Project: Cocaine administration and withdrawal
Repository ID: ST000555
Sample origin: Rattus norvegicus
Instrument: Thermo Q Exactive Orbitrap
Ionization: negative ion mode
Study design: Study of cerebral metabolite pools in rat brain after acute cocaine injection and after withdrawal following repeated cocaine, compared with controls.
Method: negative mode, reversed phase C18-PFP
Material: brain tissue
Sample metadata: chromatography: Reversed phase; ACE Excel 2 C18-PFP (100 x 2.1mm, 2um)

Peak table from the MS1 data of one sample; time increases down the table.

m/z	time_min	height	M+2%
947.3	5.53	9.1e3	-
782.6	5.53	8.9e3	-
910.1	5.53	8.4e3	-
457.4	5.53	8.0e3	-
859.6	5.53	8.0e3	-
372.2	5.54	2.0e4	-
888.9	5.54	1.8e4	-
532.9	5.54	1.5e4	-
748.6	5.54	1.4e4	-
887.1	5.54	1.3e4	-
837.4	5.54	1.2e4	-
907.2	5.54	1.0e4	-
503.3	5.54	9.6e3	-
816.6	5.54	8.7e3	-
882.8	5.54	8.1e3	-
399.4	5.54	7.5e3	-
710.3	5.54	6.8e3	-
616.0	5.55	2.4e4	-
869.3	5.55	2.2e4	-
671.0	5.55	2.1e4	-
382.2	5.55	2.1e4	-
373.1	5.55	1.6e4	-
899.2	5.55	1.6e4	-
801.0	5.55	1.5e4	-
791.5	5.55	1.3e4	-
687.0	5.55	1.3e4	-
853.5	5.55	9.6e3	-
972.6	5.55	8.6e3	-
371.3	5.55	7.5e3	-
250.5	5.55	7.2e3	-
493.3	5.55	6.7e3	-
605.7	5.55	2.6e4	-
680.2	5.55	2.4e4	-
683.7	5.55	1.5e4	-
648.7	5.55	1.1e4	-
394.1	5.56	2.5e4	-
885.5	5.56	1.9e4	-
599.4	5.56	1.5e4	-
846.3	5.56	1.4e4	-
656.9	5.56	1.2e4	-
836.4	5.56	1.1e4	-
814.2	5.56	1.1e4	-
896.3	5.56	1.1e4	-
919.3	5.56	9.1e3	-
113.0	5.56	9.0e3	-
682.4	5.57	3.0e4	-
830.5	5.57	1.5e4	-
850.4	5.57	1.2e4	-
593.1	5.57	1.1e4	-
676.0	5.57	1.1e4	-
592.3	5.57	8.1e3	-
619.7	5.57	7.5e3	-
978.1	5.57	2.7e4	-
353.2	5.57	2.6e4	-
402.3	5.57	2.5e4	-
959.1	5.57	2.4e4	-
796.5	5.57	1.8e4	-
673.5	5.57	1.7e4	-
999.4	5.57	1.6e4	-
434.3	5.57	1.5e4	-
373.5	5.57	1.4e4	-
480.5	5.57	1.4e4	-
581.2	5.57	1.3e4	-
672.1	5.57	1.3e4	-
898.6	5.57	1.2e4	-
996.8	5.57	1.1e4	-
829.4	5.57	1.1e4	-
385.4	5.57	1.1e4	-
866.0	5.57	1.0e4	-
739.5	5.57	9.4e3	-
169.1	5.57	9.1e3	-
432.1	5.57	9.0e3	-
429.2	5.57	8.9e3	-
424.3	5.57	8.7e3	-
954.3	5.58	3.9e4	-
363.3	5.58	3.3e4	-
433.3	5.58	2.8e4	-
667.7	5.58	2.7e4	-
665.6	5.58	2.6e4	-
780.4	5.58	2.5e4	-
959.5	5.58	2.2e4	-
975.4	5.58	2.1e4	-
909.7	5.58	1.7e4	-
534.3	5.58	1.6e4	-
860.0	5.58	1.5e4	-
648.4	5.58	1.5e4	-
998.2	5.58	1.2e4	-
197.1	5.58	1.2e4	-
827.1	5.58	1.1e4	-
765.3	5.58	1.1e4	-
578.9	5.58	1.0e4	-
437.4	5.58	9.3e3	-
401.3	5.58	9.0e3	-
379.3	5.58	7.2e3	-
651.3	5.59	3.2e4	-
416.4	5.59	3.2e4	-
498.2	5.59	2.8e4	-
952.2	5.59	2.4e4	-
939.3	5.59	2.2e4	-
955.9	5.59	2.1e4	-
933.3	5.59	1.8e4	-
908.6	5.59	1.6e4	-
678.5	5.59	1.5e4	-
239.2	5.59	1.5e4	-
543.2	5.59	1.0e4	-
897.8	5.59	9.8e3	-
812.3	5.59	9.7e3	-
513.2	5.59	8.2e3	-
539.6	5.59	8.2e3	-
516.5	5.59	7.2e3	-
670.4	5.59	2.9e4	-
600.4	5.59	2.6e4	-
817.8	5.59	2.5e4	-
241.3	5.59	2.4e4	-
993.4	5.59	2.2e4	-
518.7	5.59	2.1e4	-
417.4	5.59	2.0e4	-
702.6	5.59	2.0e4	-
680.6	5.59	1.9e4	-
700.7	5.59	1.5e4	-
930.6	5.59	1.2e4	-
862.2	5.59	1.1e4	-
756.4	5.59	9.9e3	-
677.8	5.59	9.2e3	-
707.8	5.59	8.9e3	-
486.8	5.59	8.6e3	-
369.2	5.59	7.8e3	-
165.1	5.59	7.2e3	-
902.5	5.60	3.2e4	-
669.2	5.60	3.1e4	-
334.4	5.60	3.1e4	-
459.4	5.60	2.9e4	-
447.4	5.60	2.8e4	-
352.3	5.60	2.6e4	-
361.3	5.60	1.9e4	-
730.3	5.60	1.8e4	-
380.4	5.60	1.7e4	-
618.8	5.60	1.6e4	-
994.8	5.60	1.6e4	-
547.6	5.60	1.6e4	-
842.1	5.60	1.4e4	-
612.2	5.60	1.3e4	-
762.6	5.60	1.2e4	-
414.5	5.60	1.2e4	-
758.5	5.60	1.1e4	-
378.3	5.60	1.1e4	-
974.3	5.60	1.1e4	-
979.8	5.60	1.0e4	-
776.7	5.60	1.0e4	-
977.3	5.60	1.0e4	-
596.2	5.60	1.0e4	-
731.6	5.60	1.0e4	-
464.7	5.60	9.9e3	-
342.8	5.60	8.7e3	-
708.6	5.60	8.5e3	-
542.1	5.60	8.4e3	-
756.8	5.60	7.8e3	-
550.5	5.60	7.4e3	-
400.3	5.60	7.1e3	-
885.8	5.60	3.0e4	-
225.2	5.60	3.0e4	-
916.0	5.60	2.7e4	-
538.6	5.60	2.5e4	-
395.4	5.60	2.4e4	-
732.6	5.60	2.0e4	-
589.6	5.60	1.8e4	-
712.9	5.60	1.8e4	-
720.5	5.60	1.5e4	-
721.4	5.60	1.5e4	-
529.3	5.60	1.5e4	-
306.3	5.60	1.4e4	-
806.6	5.60	1.4e4	-
512.8	5.60	1.3e4	-
123.0	5.60	1.3e4	-
453.3	5.60	1.2e4	-
858.3	5.60	1.2e4	-
586.3	5.60	1.2e4	-
656.2	5.60	1.0e4	-
138.1	5.60	1.0e4	-
555.2	5.60	1.0e4	-
614.4	5.60	9.9e3	-
813.2	5.60	9.7e3	-
765.9	5.60	8.4e3	-
923.1	5.61	4.0e4	-
249.3	5.61	3.3e4	-
423.5	5.61	3.0e4	-
658.6	5.61	2.9e4	-
830.6	5.61	2.8e4	-
819.2	5.61	2.3e4	-
683.4	5.61	2.2e4	-
337.2	5.61	2.1e4	-
631.4	5.61	2.1e4	-
729.4	5.61	2.0e4	-
712.4	5.61	1.7e4	-
451.5	5.61	1.7e4	-
899.0	5.61	1.6e4	-
792.3	5.61	1.6e4	-
864.9	5.61	1.5e4	-
734.0	5.61	1.5e4	-
896.8	5.61	1.4e4	-
